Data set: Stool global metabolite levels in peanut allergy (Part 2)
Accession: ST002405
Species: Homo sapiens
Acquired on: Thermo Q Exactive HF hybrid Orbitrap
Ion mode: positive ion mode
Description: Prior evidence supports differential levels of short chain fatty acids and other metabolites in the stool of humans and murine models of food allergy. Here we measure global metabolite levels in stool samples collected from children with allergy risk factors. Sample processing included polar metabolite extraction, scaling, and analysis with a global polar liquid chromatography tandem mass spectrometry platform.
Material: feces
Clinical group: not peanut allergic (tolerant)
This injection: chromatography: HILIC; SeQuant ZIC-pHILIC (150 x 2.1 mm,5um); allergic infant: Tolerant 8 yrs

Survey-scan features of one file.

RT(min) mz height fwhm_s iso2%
7.29 196.061 1.6e5 22 -
7.29 167.082 1.3e5 12 -
7.29 256.130 1.2e5 20 -
7.31 237.124 6.5e5 20 -
7.31 218.102 5.3e5 48 -
7.31 151.097 2.9e5 28 -
7.31 142.050 2.7e5 41 -
7.31 175.108 2.6e5 17 -
7.31 185.093 1.8e5 33 -
7.31 200.128 1.7e5 38 -
7.31 175.123 1.7e5 18 -
7.31 198.113 1.6e5 12 -
7.31 132.066 1.5e5 11 -
7.31 157.061 1.2e5 21 -
7.31 152.129 1.2e5 13 -
7.31 177.095 1.2e5 29 -
7.31 279.169 1.1e5 20 -
7.31 185.082 1.1e5 21 -
7.31 90.092 1.1e5 35 -
7.34 208.119 5.7e5 17 -
7.34 114.092 5.2e5 33 -
7.34 139.018 3.8e5 63 -
7.34 167.038 3.6e5 23 -
7.34 260.114 2.7e5 50 -
7.34 260.112 2.7e5 65 -
7.34 238.155 2.2e5 20 -
7.34 228.097 1.9e5 31 -
7.34 243.076 1.8e5 26 -
7.34 204.087 1.8e5 24 -
7.34 222.081 1.2e5 17 -
7.34 244.080 1.1e5 28 -
7.36 199.072 4.3e5 23 -
7.36 203.140 2.7e5 12 -
7.36 178.087 2.5e5 16 -
7.36 296.151 2.5e5 25 -
7.36 210.134 2.4e5 13 -
7.36 228.099 2.0e5 27 -
7.36 277.117 2.0e5 16 -
7.36 174.022 2.0e5 9 -
7.36 201.124 1.4e5 13 -
7.36 158.118 1.1e5 7 -
7.36 342.138 1.1e5 33 -
7.38 238.156 2.9e5 12 -
7.38 279.172 1.1e5 29 -
7.40 139.076 1.2e5 17 -
7.40 212.140 1.2e5 6 -
7.43 443.227 2.7e5 30 -
7.43 111.045 2.1e5 24 -
7.43 194.102 1.6e5 19 -
7.43 194.048 1.5e5 27 -
7.43 211.072 1.5e5 12 -
7.43 202.072 1.4e5 9 -
7.43 139.098 1.4e5 20 -
7.43 205.119 1.2e5 15 -
7.43 214.120 1.1e5 18 -
7.45 182.068 3.5e5 22 -
7.45 296.148 3.4e5 15 -
7.45 198.077 3.3e5 27 -
7.45 156.077 2.8e5 21 -
7.45 210.134 2.1e5 5 -
7.45 146.981 2.0e5 42 -
7.45 382.169 1.8e5 19 -
7.45 154.054 1.5e5 22 -
7.45 86.061 1.5e5 27 -
7.45 342.141 1.2e5 22 -
7.45 311.159 1.2e5 40 -
7.47 188.128 2.5e5 34 -
7.47 242.115 1.7e5 36 -
7.47 309.182 1.5e5 24 -
7.47 408.168 1.2e5 14 -
7.49 174.022 2.1e5 16 -
7.49 194.049 1.7e5 14 -
7.49 174.087 1.4e5 10 -
7.49 139.076 1.1e5 12 -
7.52 382.173 1.6e5 11 -
7.52 309.179 1.5e5 19 -
7.52 206.140 1.2e5 17 -
7.54 272.114 5.1e5 40 -
7.54 159.009 5.1e5 21 -
7.54 135.102 4.2e5 52 -
7.54 138.116 2.9e5 7 -
7.54 138.027 2.7e5 12 -
7.54 196.061 2.5e5 18 -
7.54 246.146 2.4e5 46 -
7.54 215.092 2.1e5 9 -
7.54 73.029 2.0e5 15 -
7.54 244.140 1.9e5 20 -
7.54 175.072 1.8e5 15 -
7.54 170.093 1.4e5 7 -
7.54 182.027 1.3e5 21 -
7.54 270.146 1.1e5 15 -
7.56 132.129 4.8e5 36 -
7.56 132.075 3.7e5 17 -
7.56 173.081 3.2e5 21 -
7.56 259.175 2.5e5 23 -
7.56 136.999 2.1e5 8 -
7.56 144.133 2.0e5 21 -
7.56 244.138 2.0e5 12 -
7.56 164.055 1.7e5 16 -
7.56 300.157 1.7e5 24 -
